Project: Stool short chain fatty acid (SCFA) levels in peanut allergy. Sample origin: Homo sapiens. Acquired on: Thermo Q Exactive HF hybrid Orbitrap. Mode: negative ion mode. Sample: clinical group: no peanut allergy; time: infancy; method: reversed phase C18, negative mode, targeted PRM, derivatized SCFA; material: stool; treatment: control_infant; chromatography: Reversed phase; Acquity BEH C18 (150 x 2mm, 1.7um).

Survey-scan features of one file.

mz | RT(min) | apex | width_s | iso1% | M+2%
350.1477 | 8.98 | 7.3e3 | 3 | - | -
363.0063 | 8.99 | 2.2e4 | 3 | - | -
396.0733 | 8.99 | 1.5e4 | 3 | - | -
235.8612 | 8.99 | 1.5e4 | 4 | - | -
448.1315 | 8.99 | 7.4e3 | 3 | - | -
174.9142 | 8.99 | 2.1e4 | 5 | - | -
277.9147 | 8.99 | 1.8e4 | 58 | - | -
344.1450 | 8.99 | 1.5e4 | 3 | - | -
366.0116 | 8.99 | 6.4e3 | 2 | - | -
311.8524 | 8.99 | 5.4e3 | 3 | - | -
332.9227 | 9.00 | 1.0e4 | 7 | - | -
223.9022 | 9.00 | 1.2e4 | 42 | - | -
457.1126 | 9.00 | 8.1e3 | 2 | - | -
230.9001 | 9.00 | 6.6e3 | 30 | - | -
180.8122 | 9.00 | 6.5e3 | 14 | - | -
232.9983 | 9.00 | 5.9e3 | 31 | - | -
377.1031 | 9.00 | 5.9e3 | 2 | - | -
181.9372 | 9.01 | 5.7e3 | 3 | - | -
252.9038 | 9.01 | 1.1e4 | 32 | - | -
404.1221 | 9.01 | 1.0e4 | 3 | - | -
287.9132 | 9.01 | 6.3e3 | 26 | - | -
342.1294 | 9.01 | 9.5e3 | 3 | - | -
235.9910 | 9.02 | 1.5e4 | 4 | - | -
173.9257 | 9.02 | 1.4e4 | 27 | - | -
181.0161 | 9.02 | 1.1e4 | 6 | - | -
207.9847 | 9.02 | 6.2e3 | 6 | - | -
174.9969 | 9.02 | 2.1e4 | 4 | - | -
344.9797 | 9.03 | 1.8e4 | 28 | - | -
215.0098 | 9.03 | 3.1e4 | 2 | - | -
214.0186 | 9.03 | 1.3e4 | 27 | - | -
339.9120 | 9.04 | 8.0e3 | 5 | - | -
392.8472 | 9.04 | 6.0e3 | 6 | - | -
228.9030 | 9.05 | 8.1e3 | 17 | - | -
325.9070 | 9.05 | 6.4e3 | 4 | - | -
447.9104 | 9.05 | 5.5e3 | 9 | - | -
168.0021 | 9.05 | 1.1e4 | 30 | - | -
348.8598 | 9.05 | 6.5e3 | 12 | - | -
210.9292 | 9.05 | 6.4e3 | 8 | - | -
199.8993 | 9.06 | 8.7e3 | 8 | - | -
400.9101 | 9.06 | 5.8e3 | 13 | - | -
318.9528 | 9.06 | 5.4e3 | 16 | - | -
235.9908 | 9.06 | 1.4e4 | 1 | - | -
297.9935 | 9.06 | 8.5e3 | 11 | - | -
362.9417 | 9.06 | 5.8e3 | 10 | - | -
174.9149 | 9.08 | 2.0e4 | 4 | - | -
235.8625 | 9.08 | 1.5e4 | 4 | - | -
180.9299 | 9.08 | 1.0e4 | 5 | - | -
186.9336 | 9.08 | 6.9e3 | 58 | - | -
323.9099 | 9.08 | 6.2e3 | 53 | - | -
377.8446 | 9.08 | 5.9e3 | 14 | - | -
464.1180 | 9.09 | 1.7e4 | 3 | - | -
183.9127 | 9.09 | 6.4e3 | 9 | - | -
289.8908 | 9.09 | 5.3e3 | 4 | - | -
339.9122 | 9.09 | 8.8e3 | 3 | - | -
246.8866 | 9.09 | 8.5e3 | 31 | - | -
437.0991 | 9.10 | 1.7e4 | 3 | - | -
470.1439 | 9.10 | 1.0e4 | 2 | - | -
469.1099 | 9.10 | 7.2e3 | 2 | - | -
423.8437 | 9.10 | 5.8e3 | 15 | - | -
482.8785 | 9.10 | 5.5e3 | 5 | - | -
182.9213 | 9.11 | 2.7e4 | 9 | - | -
339.9119 | 9.11 | 1.1e4 | 2 | - | -
282.1412 | 9.11 | 7.2e3 | 3 | - | -
164.9987 | 9.11 | 6.4e3 | 57 | - | -
207.9844 | 9.11 | 6.1e3 | 8 | - | -
180.8130 | 9.11 | 5.8e3 | 8 | - | -
363.8765 | 9.11 | 5.6e3 | 7 | - | -
189.8704 | 9.11 | 5.4e3 | 6 | - | -
215.0098 | 9.11 | 1.9e4 | 4 | - | -
442.1491 | 9.11 | 8.0e3 | 2 | - | -
342.0519 | 9.11 | 7.6e3 | 3 | - | -
313.1487 | 9.11 | 7.1e3 | 3 | - | -
363.8895 | 9.12 | 5.8e3 | 5 | - | -
267.8872 | 9.12 | 5.8e3 | 26 | - | -
171.0195 | 9.12 | 5.5e3 | 3 | - | -
283.1349 | 9.12 | 1.6e4 | 3 | - | -
246.1580 | 9.12 | 1.0e4 | 4 | - | -
344.0498 | 9.12 | 6.1e3 | 3 | - | -
156.8947 | 9.13 | 6.9e3 | 18 | - | -
255.8225 | 9.13 | 6.4e3 | 25 | - | -
334.8812 | 9.13 | 6.4e3 | 12 | - | -
243.1482 | 9.13 | 1.0e4 | 3 | - | -
291.1667 | 9.13 | 7.3e3 | 3 | - | -
359.1545 | 9.13 | 8.9e3 | 3 | - | -
257.8195 | 9.13 | 5.9e3 | 22 | - | -
443.2580 | 9.15 | 1.6e4 | 3 | - | -
174.9155 | 9.15 | 1.6e4 | 2 | - | -
209.0852 | 9.15 | 1.6e4 | 7 | - | -
235.8634 | 9.15 | 1.2e4 | 3 | - | -
222.0520 | 9.15 | 1.1e4 | 3 | - | -
465.2399 | 9.15 | 8.6e3 | 2 | - | -
387.1723 | 9.15 | 7.0e3 | 2 | - | -
324.1763 | 9.15 | 3.1e4 | 3 | 17 | -
447.1281 | 9.15 | 1.1e4 | 4 | - | -
350.8590 | 9.15 | 9.8e3 | 38 | - | -
443.0968 | 9.15 | 2.6e4 | 3 | 23 | -
436.8780 | 9.16 | 1.4e4 | 60 | - | -
415.1381 | 9.16 | 1.0e4 | 2 | - | -
326.8550 | 9.16 | 7.1e3 | 20 | - | -
259.9197 | 9.16 | 6.1e3 | 8 | - | -
224.9135 | 9.16 | 5.8e3 | 10 | - | -
277.1847 | 9.18 | 2.1e4 | 16 | - | -
181.0161 | 9.18 | 1.0e4 | 10 | - | -
191.0710 | 9.18 | 9.4e3 | 3 | - | -
163.8968 | 9.18 | 7.2e3 | 29 | - | -
320.1370 | 9.18 | 6.8e3 | 3 | - | -
183.9127 | 9.18 | 6.3e3 | 5 | - | -
365.1411 | 9.18 | 5.5e3 | 2 | - | -
278.9715 | 9.18 | 5.3e3 | 13 | - | -
326.1884 | 9.18 | 1.4e4 | 4 | - | -
239.1232 | 9.18 | 1.0e4 | 10 | - | -
334.9933 | 9.18 | 9.7e3 | 2 | - | -
421.8432 | 9.18 | 5.4e3 | 4 | - | -
350.0977 | 9.18 | 1.6e4 | 3 | - | -
492.1457 | 9.18 | 1.2e4 | 2 | - | -
449.0150 | 9.18 | 8.4e3 | 2 | - | -
234.1583 | 9.18 | 6.2e3 | 23 | - | -
185.1179 | 9.18 | 5.6e3 | 10 | - | -
332.9955 | 9.19 | 1.5e4 | 3 | - | -
304.0921 | 9.19 | 9.7e3 | 3 | - | -
377.2737 | 9.19 | 5.3e3 | 3 | - | -
237.1015 | 9.20 | 2.0e4 | 4 | - | -
282.1100 | 9.20 | 1.2e4 | 3 | - | -
343.0595 | 9.20 | 1.1e4 | 1 | - | -
196.9467 | 9.20 | 7.5e3 | 8 | - | -
366.9314 | 9.20 | 6.6e3 | 6 | - | -
263.8898 | 9.20 | 6.6e3 | 58 | - | -
475.8607 | 9.20 | 6.5e3 | 25 | - | -
288.9539 | 9.20 | 1.2e4 | 59 | - | -
469.9140 | 9.20 | 6.8e3 | 24 | - | -
180.9289 | 9.21 | 1.0e4 | 3 | - | -
482.2731 | 9.21 | 6.7e3 | 2 | - | -
398.8874 | 9.21 | 6.6e3 | 44 | - | -
174.9140 | 9.21 | 2.0e4 | 4 | - | -
298.9441 | 9.21 | 1.8e4 | 62 | - | -
413.8901 | 9.22 | 1.5e4 | 24 | - | -
346.0471 | 9.22 | 1.5e4 | 2 | - | -
200.9979 | 9.22 | 1.4e4 | 11 | - | -
151.0393 | 9.23 | 1.9e4 | 15 | - | -
456.0763 | 9.24 | 2.9e4 | 2 | - | -
304.1436 | 9.25 | 3.2e4 | 3 | - | -
386.0893 | 9.25 | 3.2e4 | 3 | - | -
153.0521 | 9.25 | 3.0e4 | 3 | - | -
343.1380 | 9.25 | 2.8e4 | 5 | - | -
174.9967 | 9.25 | 2.8e4 | 12 | - | -
382.0522 | 9.26 | 2.7e4 | 5 | - | -
375.1193 | 9.26 | 2.4e4 | 5 | - | -
415.0743 | 9.26 | 2.2e4 | 5 | - | -
284.1319 | 9.26 | 2.5e4 | 4 | - | -
232.9353 | 9.27 | 2.7e4 | 13 | - | -
372.0232 | 9.28 | 2.8e4 | 6 | - | -
174.9146 | 9.28 | 2.3e4 | 4 | - | -
187.0972 | 9.28 | 1.9e4 | 13 | - | -
448.0426 | 9.28 | 3.0e4 | 5 | - | -
240.9290 | 9.28 | 2.9e4 | 13 | - | -
341.0457 | 9.28 | 2.4e4 | 2 | - | -
442.8950 | 9.28 | 1.9e4 | 6 | - | -
277.1847 | 9.29 | 3.1e4 | 12 | - | -
224.9993 | 9.29 | 2.4e4 | 77 | - | -
188.9328 | 9.29 | 2.7e4 | 12 | - | -
213.1040 | 9.29 | 2.6e4 | 13 | - | -
174.9970 | 9.29 | 2.5e4 | 3 | - | -
302.8997 | 9.29 | 2.3e4 | 12 | - | -
159.9787 | 9.29 | 1.7e4 | 5 | - | -
215.1289 | 9.29 | 1.3e4 | 4 | - | -
483.1047 | 9.29 | 2.2e4 | 2 | - | -
182.9209 | 9.29 | 1.6e4 | 1 | - | -
292.9095 | 9.29 | 1.2e4 | 12 | - | -
164.9282 | 9.30 | 2.9e4 | 4 | - | -
254.9173 | 9.30 | 1.3e4 | 11 | - | -
346.0471 | 9.30 | 1.2e4 | 2 | - | -
482.2730 | 9.30 | 1.1e4 | 2 | - | -
375.8787 | 9.30 | 2.4e4 | 12 | - | -
343.8677 | 9.30 | 1.9e4 | 8 | - | -
413.8901 | 9.30 | 1.2e4 | 11 | - | -
248.8872 | 9.30 | 1.0e4 | 10 | - | -
210.9835 | 9.30 | 9.8e3 | 12 | - | -
296.8908 | 9.30 | 8.2e3 | 4 | - | -
350.8590 | 9.31 | 8.9e3 | 11 | - | -
222.9838 | 9.31 | 8.4e3 | 4 | - | -
154.9180 | 9.31 | 7.5e3 | 9 | - | -
351.9014 | 9.31 | 7.5e3 | 10 | - | -
237.1015 | 9.31 | 2.3e4 | 4 | - | -
369.9063 | 9.31 | 1.3e4 | 11 | - | -
337.8897 | 9.31 | 1.2e4 | 11 | - | -
191.9286 | 9.31 | 8.1e3 | 11 | - | -
325.8628 | 9.31 | 7.7e3 | 10 | - | -
191.0711 | 9.31 | 6.6e3 | 9 | - | -
492.8065 | 9.31 | 5.6e3 | 3 | - | -
173.1179 | 9.31 | 5.5e3 | 1 | - | -
184.9155 | 9.32 | 2.8e4 | 20 | - | -
297.9013 | 9.32 | 2.3e4 | 13 | - | -
301.9187 | 9.32 | 2.2e4 | 11 | - | -
304.0921 | 9.32 | 1.7e4 | 3 | - | -
208.0614 | 9.32 | 1.6e4 | 10 | - | -
241.8827 | 9.32 | 1.4e4 | 11 | - | -
224.9214 | 9.32 | 1.4e4 | 11 | - | -
166.9073 | 9.32 | 1.2e4 | 11 | - | -
375.8443 | 9.32 | 1.1e4 | 11 | - | -
433.0945 | 9.32 | 9.7e3 | 2 | - | -
495.8470 | 9.32 | 8.7e3 | 8 | - | -
379.2346 | 9.32 | 8.6e3 | 11 | - | -
157.0863 | 9.32 | 8.5e3 | 11 | - | -
321.9431 | 9.32 | 6.9e3 | 10 | - | -
152.9247 | 9.32 | 6.3e3 | 10 | - | -
282.1100 | 9.32 | 2.3e4 | 3 | - | -
235.8616 | 9.32 | 1.6e4 | 7 | - | -
327.9745 | 9.32 | 1.1e4 | 11 | - | -
381.0274 | 9.32 | 8.1e3 | 2 | - | -
214.0186 | 9.32 | 7.5e3 | 8 | - | -
324.8594 | 9.32 | 6.4e3 | 10 | - | -
210.9283 | 9.32 | 5.8e3 | 5 | - | -
178.8150 | 9.33 | 2.7e4 | 42 | - | -
174.9143 | 9.33 | 2.1e4 | 7 | - | -
332.9954 | 9.33 | 2.0e4 | 3 | - | -
350.0977 | 9.33 | 1.6e4 | 3 | - | -
176.8168 | 9.33 | 1.6e4 | 15 | - | -
449.0153 | 9.33 | 1.0e4 | 3 | - | -
250.1452 | 9.33 | 1.0e4 | 11 | - | -
222.0885 | 9.33 | 6.5e3 | 5 | - | -
210.9370 | 9.33 | 6.3e3 | 10 | - | -
212.0200 | 9.33 | 6.0e3 | 10 | - | -
228.9605 | 9.33 | 5.8e3 | 10 | - | -
168.9197 | 9.33 | 5.5e3 | 9 | - | -
271.9215 | 9.33 | 2.6e4 | 13 | - | -
226.1530 | 9.33 | 1.7e4 | 5 | - | -
334.9933 | 9.33 | 1.2e4 | 2 | - | -
200.9979 | 9.33 | 1.2e4 | 11 | - | -
182.8962 | 9.33 | 9.0e3 | 11 | - | -
237.9078 | 9.33 | 8.2e3 | 9 | - | -
405.8773 | 9.33 | 7.6e3 | 10 | - | -
204.9367 | 9.33 | 7.6e3 | 10 | - | -
182.9456 | 9.33 | 6.4e3 | 10 | - | -
482.8783 | 9.33 | 6.0e3 | 10 | - | -
284.9325 | 9.33 | 5.3e3 | 4 | - | -
374.9073 | 9.34 | 2.3e4 | 14 | - | -
232.9448 | 9.34 | 7.9e3 | 10 | - | -
489.8306 | 9.34 | 5.4e3 | 8 | - | -
174.9973 | 9.34 | 2.0e4 | 2 | - | -
399.9206 | 9.34 | 1.4e4 | 11 | - | -
197.9228 | 9.34 | 7.0e3 | 11 | - | -
317.8928 | 9.34 | 6.8e3 | 5 | - | -
417.9260 | 9.34 | 6.5e3 | 10 | - | -
172.8675 | 9.34 | 6.3e3 | 10 | - | -
217.8655 | 9.35 | 3.1e4 | 10 | - | -
326.1885 | 9.35 | 1.9e4 | 6 | - | -
376.9045 | 9.35 | 8.0e3 | 9 | - | -
377.8445 | 9.35 | 7.2e3 | 9 | - | -
263.8898 | 9.35 | 6.7e3 | 9 | - | -
174.0016 | 9.35 | 5.6e3 | 9 | - | -
400.9101 | 9.35 | 5.6e3 | 3 | - | -
488.8297 | 9.35 | 1.4e4 | 12 | - | -
273.1714 | 9.35 | 7.5e3 | 3 | - | -
168.0021 | 9.35 | 6.6e3 | 7 | - | -
160.8414 | 9.35 | 1.1e4 | 10 | - | -
247.9626 | 9.35 | 8.7e3 | 9 | - | -
462.8797 | 9.35 | 8.7e3 | 10 | - | -
159.8862 | 9.35 | 5.6e3 | 5 | - | -
426.1180 | 9.36 | 1.0e4 | 2 | - | -
352.8728 | 9.36 | 7.6e3 | 4 | - | -
215.9302 | 9.36 | 2.4e4 | 3 | - | -
217.9282 | 9.36 | 2.0e4 | 3 | - | -
152.0346 | 9.36 | 1.0e4 | 9 | - | -
183.9272 | 9.36 | 6.0e3 | 3 | - | -
265.8904 | 9.37 | 1.4e4 | 11 | - | -
265.8514 | 9.37 | 1.1e4 | 10 | - | -
272.9447 | 9.37 | 6.3e3 | 3 | - | -
219.8626 | 9.37 | 6.1e3 | 9 | - | -
322.8874 | 9.37 | 1.6e4 | 12 | - | -
436.8780 | 9.37 | 1.2e4 | 11 | - | -
162.8385 | 9.37 | 1.1e4 | 9 | - | -
199.8992 | 9.37 | 9.4e3 | 9 | - | -
237.9248 | 9.37 | 8.3e3 | 10 | - | -
207.8776 | 9.37 | 6.0e3 | 8 | - | -
342.2140 | 9.38 | 1.3e4 | 4 | - | -
250.9650 | 9.38 | 1.0e4 | 10 | - | -
162.0190 | 9.38 | 8.8e3 | 10 | - | -
234.9345 | 9.38 | 7.9e3 | 10 | - | -
321.9045 | 9.38 | 7.5e3 | 10 | - | -
219.9312 | 9.38 | 6.4e3 | 9 | - | -
489.8720 | 9.38 | 5.3e3 | 10 | - | -
324.8827 | 9.38 | 6.9e3 | 10 | - | -
168.9233 | 9.39 | 1.1e4 | 12 | - | -
321.1575 | 9.39 | 9.5e3 | 3 | - | -
316.8879 | 9.39 | 5.8e3 | 9 | - | -
255.8224 | 9.39 | 5.4e3 | 8 | - | -
420.8421 | 9.39 | 2.6e4 | 12 | - | -
247.9240 | 9.39 | 1.8e4 | 11 | - | -
305.9182 | 9.39 | 1.2e4 | 11 | - | -
415.1131 | 9.39 | 1.1e4 | 3 | - | -
369.8616 | 9.39 | 1.0e4 | 11 | - | -
435.0448 | 9.39 | 7.3e3 | 2 | - | -
461.0388 | 9.39 | 5.9e3 | 2 | - | -
332.0776 | 9.40 | 1.8e4 | 3 | - | -
257.9194 | 9.40 | 1.2e4 | 11 | - | -
173.0815 | 9.40 | 1.0e4 | 10 | - | -
250.8877 | 9.40 | 8.3e3 | 10 | - | -
476.0032 | 9.40 | 8.2e3 | 3 | - | -
363.8701 | 9.40 | 7.8e3 | 10 | - | -
428.9791 | 9.40 | 6.8e3 | 2 | - | -
295.8822 | 9.40 | 6.5e3 | 9 | - | -
189.9208 | 9.40 | 6.1e3 | 9 | - | -
411.8556 | 9.40 | 6.0e3 | 7 | - | -
467.0553 | 9.40 | 6.0e3 | 2 | - | -
464.9557 | 9.40 | 5.9e3 | 3 | - | -
339.8852 | 9.40 | 1.0e4 | 9 | - | -
273.9189 | 9.40 | 9.8e3 | 11 | - | -
294.8856 | 9.40 | 9.5e3 | 11 | - | -
339.9122 | 9.40 | 9.0e3 | 8 | - | -
466.9534 | 9.40 | 7.5e3 | 2 | - | -
300.9196 | 9.40 | 5.8e3 | 5 | - | -
221.9029 | 9.41 | 9.7e3 | 11 | - | -
413.1224 | 9.41 | 7.6e3 | 3 | - | -
222.8859 | 9.41 | 6.4e3 | 8 | - | -
210.9295 | 9.41 | 5.9e3 | 7 | - | -
182.9213 | 9.41 | 2.5e4 | 10 | - | -
334.8812 | 9.41 | 6.1e3 | 9 | - | -
209.8337 | 9.42 | 8.0e3 | 10 | - | -
154.8978 | 9.42 | 7.9e3 | 10 | - | -
333.8955 | 9.42 | 7.4e3 | 10 | - | -
232.9870 | 9.42 | 6.0e3 | 10 | - | -
431.1329 | 9.42 | 3.2e4 | 3 | - | -
205.8395 | 9.42 | 2.8e4 | 11 | - | -
207.8366 | 9.42 | 2.6e4 | 10 | - | -
293.8854 | 9.42 | 1.8e4 | 11 | - | -
174.9154 | 9.42 | 1.8e4 | 2 | - | -
277.9147 | 9.42 | 1.6e4 | 10 | - | -
235.8633 | 9.42 | 1.3e4 | 2 | - | -
332.9228 | 9.42 | 9.4e3 | 10 | - | -
163.8968 | 9.42 | 8.8e3 | 10 | - | -
229.9374 | 9.42 | 8.7e3 | 11 | - | -
267.8484 | 9.42 | 7.9e3 | 10 | - | -
249.9194 | 9.42 | 7.0e3 | 10 | - | -
269.0858 | 9.43 | 1.3e4 | 5 | - | -
370.8873 | 9.43 | 1.1e4 | 11 | - | -
181.0160 | 9.43 | 9.3e3 | 7 | - | -
274.9608 | 9.43 | 7.2e3 | 9 | - | -
244.9399 | 9.43 | 7.1e3 | 10 | - | -
432.1363 | 9.44 | 5.9e3 | 3 | - | -
312.1727 | 9.44 | 5.5e3 | 8 | - | -
424.8191 | 9.44 | 9.8e3 | 10 | - | -
428.0989 | 9.44 | 8.3e3 | 3 | - | -
331.9331 | 9.45 | 3.0e4 | 12 | - | -
463.0785 | 9.45 | 2.6e4 | 3 | 29 | 29
368.0870 | 9.45 | 2.0e4 | 3 | - | -
363.0955 | 9.45 | 1.8e4 | 3 | - | -
215.0098 | 9.45 | 1.3e4 | 3 | - | -
170.8704 | 9.45 | 9.7e3 | 10 | - | -
201.9322 | 9.45 | 8.7e3 | 11 | - | -
187.9341 | 9.45 | 8.1e3 | 11 | - | -
273.9238 | 9.45 | 7.1e3 | 10 | - | -
242.8759 | 9.45 | 6.1e3 | 9 | - | -
365.1410 | 9.45 | 5.9e3 | 2 | - | -
225.9157 | 9.45 | 5.7e3 | 11 | - | -
166.9262 | 9.45 | 2.4e4 | 13 | - | -
164.9282 | 9.45 | 2.0e4 | 2 | - | -
283.9474 | 9.45 | 6.8e3 | 9 | - | -
323.9099 | 9.45 | 6.6e3 | 10 | - | -
415.1382 | 9.46 | 1.4e4 | 2 | - | -
252.9038 | 9.46 | 1.3e4 | 10 | - | -
336.0763 | 9.46 | 1.3e4 | 2 | - | -
296.8908 | 9.46 | 5.8e3 | 5 | - | -
463.8968 | 9.46 | 8.0e3 | 5 | - | -
368.8903 | 9.47 | 2.4e4 | 13 | - | -
174.9137 | 9.47 | 1.8e4 | 4 | - | -
227.1289 | 9.47 | 1.2e4 | 3 | - | -
279.9551 | 9.47 | 1.2e4 | 11 | - | -
414.8907 | 9.47 | 8.8e3 | 10 | - | -
287.9061 | 9.47 | 8.6e3 | 11 | - | -
198.9223 | 9.47 | 7.7e3 | 7 | - | -
207.9759 | 9.47 | 6.3e3 | 10 | - | -
232.9982 | 9.47 | 5.9e3 | 7 | - | -
180.9292 | 9.47 | 8.5e3 | 4 | - | -
156.9869 | 9.47 | 5.5e3 | 11 | - | -
304.1231 | 9.48 | 1.7e4 | 2 | - | -
365.9853 | 9.48 | 2.6e4 | 7 | - | -
151.0393 | 9.48 | 1.2e4 | 3 | - | -
199.8993 | 9.48 | 9.7e3 | 4 | - | -
278.0939 | 9.49 | 3.0e4 | 5 | - | -
320.8868 | 9.51 | 3.3e4 | 3 | - | -
409.0364 | 9.52 | 3.3e4 | 5 | - | -
196.1168 | 9.52 | 3.1e4 | 4 | - | -
152.0458 | 9.52 | 3.0e4 | 4 | - | -
337.1004 | 9.52 | 3.0e4 | 4 | - | -
357.0593 | 9.52 | 2.9e4 | 4 | - | -
174.9966 | 9.52 | 2.2e4 | 12 | - | -
303.1167 | 9.53 | 2.7e4 | 5 | - | -
376.0143 | 9.53 | 2.5e4 | 5 | - | -
226.9185 | 9.53 | 2.0e4 | 3 | - | -
194.0567 | 9.54 | 1.8e4 | 6 | - | -
174.9148 | 9.55 | 2.4e4 | 6 | - | -
282.1100 | 9.55 | 2.1e4 | 3 | - | -
304.0919 | 9.55 | 1.2e4 | 1 | - | -
237.1013 | 9.55 | 2.3e4 | 1 | - | -
252.9241 | 9.56 | 2.6e4 | 5 | - | -
176.8168 | 9.56 | 2.0e4 | 1 | - | -
151.0393 | 9.56 | 2.0e4 | 14 | - | -
180.9298 | 9.56 | 1.2e4 | 4 | - | -
155.0455 | 9.56 | 8.2e3 | 2 | - | -
235.8623 | 9.56 | 1.7e4 | 2 | - | -
